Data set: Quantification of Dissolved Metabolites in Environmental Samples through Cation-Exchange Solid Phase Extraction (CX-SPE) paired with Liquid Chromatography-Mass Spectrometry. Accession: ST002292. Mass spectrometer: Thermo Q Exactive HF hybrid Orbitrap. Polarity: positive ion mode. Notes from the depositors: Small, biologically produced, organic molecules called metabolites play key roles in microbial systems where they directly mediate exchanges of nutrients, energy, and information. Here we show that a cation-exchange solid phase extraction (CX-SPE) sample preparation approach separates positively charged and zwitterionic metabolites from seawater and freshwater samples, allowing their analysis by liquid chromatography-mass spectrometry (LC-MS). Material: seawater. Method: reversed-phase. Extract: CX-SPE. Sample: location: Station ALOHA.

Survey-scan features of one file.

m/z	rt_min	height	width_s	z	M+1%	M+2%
447.199	10.14	8.2e4	6	-	-	-
325.238	10.15	8.3e4	4	-	-	-
371.093	10.16	3.3e5	6	1	27	12
347.215	10.16	2.5e5	3	1	21	-
236.599	10.16	9.8e4	3	-	-	-
309.149	10.17	1.0e5	3	-	-	-
369.149	10.17	8.9e4	2	-	-	-
293.154	10.17	3.4e5	3	1	21	-
279.232	10.17	8.3e4	8	-	-	-
188.564	10.18	4.1e5	23	-	-	-
265.159	10.18	9.9e4	3	-	-	-
258.279	10.19	1.9e5	4	1	18	-
276.102	10.19	9.8e4	3	-	-	-
95.044	10.20	1.8e5	307	-	-	-
111.021	10.21	3.9e5	6	-	-	-
102.092	10.22	2.1e5	11	-	-	-
319.227	10.23	3.2e5	4	1	20	-
147.044	10.23	8.1e4	3	-	-	-
277.180	10.24	5.5e5	3	1	19	-
104.532	10.24	8.1e4	87	-	-	-
111.021	10.24	3.6e5	2	-	-	-
221.117	10.24	1.3e5	3	-	-	-
458.197	10.25	1.6e5	7	-	-	-
279.138	10.26	1.2e5	5	-	-	-
111.021	10.27	3.7e5	1	-	-	-
442.202	10.27	1.3e5	4	1	39	-
399.251	10.29	3.4e5	3	1	18	-
318.301	10.30	1.4e5	4	1	21	-
322.295	10.31	2.3e5	3	1	20	-
305.269	10.31	1.9e5	3	-	-	-
148.025	10.32	1.2e5	5	-	-	-
166.065	10.32	1.2e5	348	-	-	-
309.206	10.32	9.3e4	4	-	-	-
273.112	10.33	1.9e5	3	1	19	-
358.980	10.33	1.3e5	6	-	-	-
365.136	10.33	1.1e5	3	-	-	-
343.154	10.33	1.1e5	3	1	22	45
388.212	10.33	9.6e4	3	-	-	-
163.075	10.34	1.9e5	3	-	-	-
94.546	10.34	1.2e5	8	-	-	-
111.021	10.36	3.8e5	6	-	-	-
279.138	10.36	1.9e5	3	1	27	-
356.280	10.37	1.7e5	3	1	20	-
124.041	10.37	1.1e5	16	-	-	-
312.254	10.37	9.4e4	3	-	-	-
291.196	10.38	1.6e5	3	1	19	-
470.197	10.38	9.0e4	6	-	-	-
430.244	10.39	8.7e4	6	-	-	-
188.563	10.39	3.1e5	1	-	-	-
442.202	10.39	1.4e5	4	1	32	-
271.227	10.41	3.8e5	4	1	18	-
111.021	10.42	4.0e5	5	-	-	-
219.175	10.43	2.0e5	4	1	21	-
311.164	10.43	1.4e5	4	1	21	-
249.185	10.46	2.6e5	3	1	20	-
227.604	10.46	1.1e5	3	-	-	-
380.078	10.46	1.0e5	4	1	27	-
293.212	10.47	1.7e5	4	1	22	-
293.175	10.47	4.3e5	7	1	19	-
502.242	10.48	2.1e5	4	1	32	-
321.185	10.48	8.4e4	3	-	-	-
111.021	10.49	4.0e5	2	-	-	-
95.050	10.49	2.6e5	7	-	-	-
91.030	10.50	1.2e5	56	-	-	-
124.041	10.52	1.1e5	10	-	-	-
302.154	10.53	5.4e5	3	1	22	-
347.212	10.53	1.3e5	3	1	27	-
188.564	10.53	3.4e5	12	-	-	-
327.253	10.54	2.2e5	4	1	23	-
556.443	10.54	1.5e5	3	1	33	-
402.250	10.54	8.8e4	14	-	-	-
111.021	10.55	4.2e5	18	-	-	-
468.390	10.56	5.5e5	3	1	24	-
327.078	10.56	4.0e5	3	1	21	-
512.416	10.56	3.4e5	3	1	31	-
372.136	10.57	1.2e5	3	-	-	-
424.364	10.57	5.7e5	3	1	24	-
437.215	10.57	1.5e5	3	1	23	-
311.164	10.57	1.4e5	3	-	-	-
281.248	10.57	8.3e4	5	-	-	-
336.311	10.58	1.6e5	4	1	24	-
429.319	10.58	8.2e4	5	-	-	-
363.311	10.58	8.1e4	4	-	-	-
380.337	10.58	4.0e5	3	1	22	-
269.190	10.60	1.4e5	3	1	17	-
293.211	10.60	1.4e5	5	1	19	-
293.175	10.61	2.5e5	3	1	17	-
288.232	10.61	1.5e5	5	1	22	-
188.564	10.62	3.3e5	3	-	-	-
453.257	10.63	8.8e4	3	1	36	-
233.194	10.64	3.8e5	3	1	16	-
114.017	10.65	2.8e5	287	-	-	-
168.016	10.66	5.7e5	386	-	-	-
301.141	10.66	1.4e5	6	-	-	-
365.136	10.67	5.5e5	7	1	23	-
388.212	10.67	4.0e5	7	1	22	-
360.181	10.67	3.7e5	6	1	21	-
324.217	10.67	1.2e5	6	-	-	-
105.034	10.67	1.2e5	7	-	-	-
147.031	10.67	9.3e4	248	-	-	-
486.192	10.67	8.9e4	4	-	-	-
343.154	10.67	4.6e5	7	1	23	-
124.041	10.68	1.0e5	10	-	-	-
219.607	10.70	8.3e4	3	-	-	-
277.180	10.70	1.1e5	4	1	21	-
480.335	10.70	9.8e4	6	-	-	-
279.159	10.71	4.8e5	6	1	20	-
458.322	10.71	1.4e5	4	2	31	-
286.942	10.71	2.0e5	382	-	-	-
512.416	10.71	1.1e5	3	-	-	-
468.390	10.72	1.5e5	3	1	22	-
271.206	10.72	2.0e5	4	1	21	-
168.010	10.72	9.0e4	321	-	-	-
424.364	10.73	1.7e5	4	1	28	-
228.232	10.73	1.2e5	5	-	-	-
380.337	10.75	2.1e5	3	1	22	-
336.311	10.75	1.8e5	3	1	19	-
319.285	10.75	1.2e5	3	-	-	-
188.563	10.75	3.8e5	8	-	-	-
95.050	10.77	2.5e5	11	-	-	-
275.258	10.77	1.0e5	3	-	-	-
406.057	10.77	2.0e5	4	-	-	-
347.212	10.78	3.4e5	3	1	26	-
407.050	10.79	3.2e5	4	1	23	-
165.068	10.79	1.1e5	343	-	-	-
278.910	10.79	9.2e4	273	-	-	-
339.196	10.79	8.1e4	3	-	-	-
196.017	10.79	4.7e5	380	-	-	-
200.008	10.79	2.4e5	447	-	-	-
124.041	10.79	1.0e5	10	-	-	-
458.348	10.80	1.1e5	6	1	24	-
95.050	10.81	2.2e5	4	-	-	-
102.092	10.81	2.1e5	32	-	-	-
281.168	10.81	8.3e4	3	-	-	-
111.021	10.83	4.1e5	4	-	-	-
370.295	10.83	2.2e5	6	1	26	-
420.290	10.83	1.0e5	4	1	34	-
414.322	10.84	1.5e5	6	-	-	-
169.009	10.84	8.5e4	315	-	-	-
360.275	10.85	4.3e5	5	1	20	-
333.106	10.85	1.1e5	4	1	29	-
389.112	10.86	2.8e5	3	1	27	17
411.094	10.86	1.3e5	3	1	23	-
297.083	10.86	1.1e5	3	-	-	-
94.547	10.86	1.0e5	19	-	-	-
124.041	10.87	1.0e5	12	-	-	-
332.295	10.87	1.2e5	9	-	-	-
267.174	10.88	2.1e5	4	1	18	-
526.432	10.91	1.9e5	4	1	32	-
143.011	10.92	2.8e5	358	-	-	-
482.406	10.93	4.4e5	3	1	25	-
190.050	10.94	2.3e5	4	-	-	-
412.249	10.94	1.7e5	3	1	26	-
205.086	10.95	2.6e5	3	-	-	-
95.050	10.95	2.3e5	17	-	-	-
343.097	10.95	1.1e5	3	-	-	-
332.964	10.96	2.2e5	5	-	-	-
443.335	10.96	1.3e5	4	-	-	-
188.563	10.96	2.9e5	3	-	-	-
283.263	10.96	1.5e5	4	-	-	-
91.030	10.96	1.1e5	11	-	-	-
377.326	10.97	1.4e5	4	1	27	-
303.232	10.98	9.3e4	6	-	-	-
297.243	10.98	2.4e5	6	1	18	-
111.021	10.99	4.2e5	12	-	-	-
350.327	10.99	4.0e5	4	1	20	-
355.282	10.99	1.1e5	3	-	-	-
269.190	10.99	1.1e5	4	-	-	-
399.308	10.99	9.4e4	4	-	-	-
151.097	10.99	8.1e4	3	-	-	-
102.533	11.00	4.5e5	370	-	-	-
329.211	11.00	1.1e5	6	1	26	-
279.232	11.04	1.7e5	11	-	-	-
388.270	11.04	2.7e5	5	1	18	-
467.222	11.04	2.4e5	3	1	23	-
231.625	11.04	2.3e5	3	2	34	-
230.617	11.04	1.5e5	3	-	-	-
462.243	11.04	1.5e5	2	1	26	-
393.225	11.04	1.0e5	3	-	-	-
251.131	11.04	8.9e4	3	2	27	-
94.547	11.04	8.7e4	10	-	-	-
173.133	11.05	2.8e5	3	1	15	-
255.211	11.05	2.3e5	3	1	18	-
208.622	11.05	2.1e5	3	2	27	-
211.112	11.05	1.2e5	3	-	-	-
109.023	11.07	3.2e5	375	-	-	-
393.305	11.07	1.1e5	4	-	-	-
330.337	11.07	9.4e4	4	-	-	-
106.029	11.07	8.9e4	19	-	-	-
414.304	11.09	9.6e4	8	1	28	-
124.042	11.10	9.4e4	5	-	-	-
111.021	11.13	4.2e5	6	-	-	-
212.032	11.13	8.3e4	293	-	-	-
188.563	11.13	3.4e5	11	-	-	-
102.092	11.13	2.3e5	19	-	-	-
209.987	11.13	8.7e4	391	-	-	-
124.041	11.14	9.0e4	6	-	-	-
409.257	11.15	1.0e5	6	-	-	-
95.050	11.16	2.2e5	18	-	-	-
408.254	11.17	3.0e5	7	-	-	-
452.280	11.17	1.8e5	7	1	29	-
209.043	11.17	2.6e5	401	-	-	-
181.048	11.17	1.6e5	322	-	-	-
307.294	11.19	1.8e5	9	-	-	-
209.077	11.20	1.1e5	2	-	-	-
364.227	11.23	2.3e5	3	1	29	-
102.092	11.24	1.9e5	5	-	-	-
111.021	11.24	3.9e5	2	-	-	-
299.258	11.24	2.9e5	6	1	23	-
276.913	11.25	1.3e5	287	-	-	-
209.077	11.25	1.1e5	3	-	-	-
124.041	11.25	9.1e4	6	-	-	-
296.971	11.25	3.2e5	372	-	-	-
414.304	11.26	1.1e5	4	-	-	-
301.216	11.27	1.8e5	3	1	20	-
452.395	11.30	9.1e4	4	1	33	-
408.369	11.33	1.3e5	3	1	33	-
91.030	11.34	1.3e5	43	-	-	-
395.241	11.34	1.6e5	5	1	21	-
255.944	11.34	1.1e5	315	-	-	-
364.342	11.36	1.2e5	4	1	21	-
102.092	11.37	1.9e5	3	-	-	-
124.041	11.37	9.1e4	14	-	-	-
320.259	11.37	9.9e4	3	-	-	-
303.232	11.38	3.4e5	4	1	20	-
327.253	11.38	2.7e5	6	1	26	-
348.290	11.38	1.4e5	3	1	23	-
247.133	11.39	9.6e4	7	-	-	-
111.021	11.40	4.6e5	12	-	-	-
116.015	11.40	1.1e5	228	-	-	-
167.549	11.40	1.1e5	79	-	-	-
102.092	11.41	1.9e5	2	-	-	-
188.563	11.41	2.9e5	10	2	13	-
403.233	11.41	2.1e5	3	1	32	-
340.264	11.41	2.1e5	3	1	21	-
115.016	11.41	1.6e5	332	-	-	-
95.050	11.43	1.9e5	6	-	-	-
102.092	11.44	1.7e5	2	-	-	-
225.030	11.44	2.0e5	442	-	-	-
257.227	11.47	1.0e5	4	1	18	-
246.659	11.50	2.9e5	3	2	27	-
226.146	11.50	2.2e5	3	2	26	-
415.237	11.50	8.1e4	3	1	28	-
331.284	11.50	9.4e4	3	-	-	-
94.546	11.51	1.3e5	4	-	-	-
95.050	11.55	1.8e5	7	-	-	-
94.546	11.55	1.1e5	9	-	-	-
124.041	11.55	9.1e4	1	-	-	-
102.092	11.56	1.7e5	2	-	-	-
124.041	11.58	8.3e4	2	-	-	-
110.522	11.59	4.5e5	389	-	-	-
111.021	11.59	4.3e5	8	-	-	-
256.264	11.61	3.6e5	4	1	18	-
102.092	11.61	1.9e5	4	-	-	-
124.041	11.62	8.9e4	3	-	-	-
336.326	11.62	9.7e4	4	-	-	-
209.077	11.63	1.1e5	31	-	-	-
285.221	11.66	2.2e5	8	1	24	-
94.546	11.66	1.1e5	4	-	-	-
270.279	11.70	4.4e5	3	1	19	-
102.092	11.70	2.0e5	5	-	-	-
109.522	11.72	1.5e5	415	-	-	-
102.092	11.72	1.7e5	3	-	-	-
94.546	11.72	1.2e5	5	-	-	-
124.041	11.73	9.3e4	2	-	-	-
476.280	11.74	9.1e4	8	-	-	-
305.248	11.74	1.4e5	3	-	-	-
188.564	11.75	2.9e5	9	-	-	-
102.092	11.77	1.8e5	4	-	-	-
192.062	11.78	1.5e5	382	1	18	-
480.158	11.79	1.5e5	3	1	33	27
463.131	11.80	1.4e5	2	1	34	27
124.544	11.81	4.4e5	391	-	-	-
111.021	11.81	4.3e5	18	-	-	-
181.015	11.83	8.3e4	20	-	-	-
283.263	11.84	3.9e5	3	1	21	-
188.563	11.84	2.4e5	1	-	-	-
265.253	11.84	8.2e4	4	-	-	-
102.092	11.87	1.8e5	4	-	-	-
403.306	11.89	1.8e5	3	1	23	-
171.138	11.90	2.8e5	3	1	9	-
448.364	11.90	1.6e5	3	1	26	-
91.030	11.91	1.4e5	16	-	-	-
94.546	11.91	1.2e5	6	-	-	-
188.564	11.93	2.7e5	6	-	-	-
124.041	11.93	8.9e4	11	-	-	-
282.279	11.95	3.2e5	4	1	19	-
270.279	11.96	1.2e5	5	1	18	-
352.321	11.97	1.6e5	3	1	25	-
95.050	11.98	1.6e5	13	-	-	-
326.306	11.99	9.9e4	4	1	18	-
188.564	11.99	2.4e5	4	-	-	-
188.564	12.01	2.4e5	2	-	-	-
377.248	12.01	1.6e5	3	1	22	-
216.097	12.03	1.1e5	22	-	-	-
423.243	12.04	8.1e4	3	1	35	-
91.030	12.06	1.2e5	5	-	-	-
406.217	12.07	4.5e5	5	1	38	-
451.275	12.08	1.4e5	5	-	-	-
102.092	12.09	2.0e5	17	-	-	-
91.030	12.09	1.3e5	7	-	-	-
356.316	12.10	1.0e5	4	1	23	-
310.311	12.10	8.6e4	14	-	-	-
260.675	12.11	3.7e5	3	2	30	-
240.162	12.11	3.0e5	3	2	27	-
359.316	12.11	1.4e5	3	1	25	-
443.269	12.11	1.1e5	3	1	19	-
188.564	12.12	2.7e5	7	-	-	-
367.246	12.12	8.3e4	3	-	-	-
479.096	12.15	1.7e5	9	-	-	-
95.050	12.15	1.6e5	42	-	-	-
124.041	12.15	8.2e4	10	-	-	-
209.077	12.17	1.1e5	34	-	-	-
188.564	12.18	2.7e5	21	-	-	-
102.092	12.18	1.7e5	1	-	-	-
181.015	12.19	8.7e4	26	-	-	-
308.295	12.19	1.1e5	8	-	-	-
354.337	12.21	1.3e5	4	1	26	-
111.021	12.25	4.8e5	11	-	-	-
102.092	12.25	1.9e5	9	-	-	-
94.546	12.25	9.9e4	6	-	-	-
384.326	12.25	8.1e4	3	-	-	-
451.275	12.26	4.9e5	3	1	37	-
271.275	12.26	3.6e5	3	1	16	-
427.369	12.26	1.2e5	3	1	29	-
423.243	12.27	9.3e4	3	1	38	-
263.612	12.27	8.2e4	3	2	25	-
123.545	12.31	1.3e5	256	-	-	-
479.096	12.33	2.1e5	4	1	33	15
310.311	12.38	4.3e5	4	1	22	-
124.041	12.38	8.5e4	1	-	-	-
102.092	12.38	1.9e5	13	-	-	-
91.030	12.40	1.4e5	23	-	-	-
111.021	12.40	5.0e5	5	-	-	-
94.546	12.43	1.2e5	4	-	-	-
111.021	12.44	4.9e5	2	-	-	-
111.021	12.47	5.3e5	2	-	-	-
124.041	12.47	8.3e4	5	-	-	-
138.995	12.49	1.8e5	319	-	-	-
188.564	12.52	1.8e5	2	-	-	-
554.177	12.52	2.2e5	2	1	40	25
111.021	12.56	5.3e5	10	-	-	-
123.046	12.58	2.9e5	361	-	-	-
94.546	12.58	1.1e5	7	-	-	-
405.279	12.59	1.5e5	3	1	25	-
431.385	12.59	1.7e5	3	1	23	-
209.154	12.59	1.1e5	3	-	-	-
408.309	12.59	9.3e4	3	-	-	-
226.180	12.60	2.5e5	3	1	17	-
298.311	12.61	1.3e5	6	-	-	-
384.326	12.62	3.1e5	4	1	26	-
91.030	12.64	1.5e5	15	-	-	-
508.422	12.65	1.2e5	3	1	30	-
188.564	12.66	2.3e5	11	-	-	-
111.021	12.67	5.2e5	1	-	-	-
395.277	12.70	3.6e5	3	1	22	-
193.974	12.70	9.1e4	264	-	-	-
390.322	12.70	8.7e4	3	-	-	-
244.191	12.71	3.6e5	3	1	16	-
464.395	12.71	2.5e5	3	1	22	-
209.154	12.71	1.2e5	4	-	-	-
408.309	12.71	1.1e5	4	1	21	-
198.185	12.71	8.4e4	4	-	-	-
226.180	12.72	2.8e5	4	1	14	-
431.385	12.72	2.2e5	3	1	23	-
384.348	12.72	1.3e5	3	1	24	-
188.564	12.75	2.7e5	13	-	-	-
326.378	12.75	1.3e5	10	-	-	-
410.363	12.75	9.1e4	4	1	30	-
111.021	12.77	5.4e5	2	-	-	-
336.326	12.77	5.3e5	3	1	23	-
130.533	12.77	1.9e5	242	-	-	-
420.369	12.80	2.2e5	3	1	24	-
123.551	12.80	1.0e5	85	-	-	-
95.050	12.81	1.4e5	54	-	-	-
124.041	12.85	8.5e4	8	-	-	-
490.411	12.87	1.5e5	3	1	27	-
378.222	12.87	1.2e5	4	1	29	-
386.342	12.88	3.0e5	4	1	33	-
371.316	12.92	1.1e5	3	1	24	-
421.293	12.93	2.4e5	4	1	22	-
326.378	12.93	1.6e5	5	-	-	-
416.338	12.93	1.1e5	4	1	26	-
446.384	12.94	1.5e5	3	1	27	-
188.563	12.96	2.7e5	13	-	-	-
102.092	12.98	1.9e5	30	-	-	-
209.077	12.99	1.0e5	49	-	-	-
216.097	12.99	1.2e5	77	-	-	-
510.280	13.06	2.8e5	3	1	43	-
555.338	13.06	1.3e5	3	1	32	-
143.060	13.06	2.5e5	205	-	-	-
422.294	13.08	2.4e5	3	1	28	-
383.400	13.08	1.6e5	4	1	32	-
237.661	13.08	1.5e5	3	2	22	-
242.199	13.08	8.5e4	3	-	-	-
229.675	13.09	5.7e5	3	2	25	-
321.315	13.09	3.9e5	3	1	24	-
463.321	13.09	1.3e5	3	-	-	-
360.324	13.09	1.3e5	3	-	-	-
222.512	13.09	8.3e4	4	-	-	-
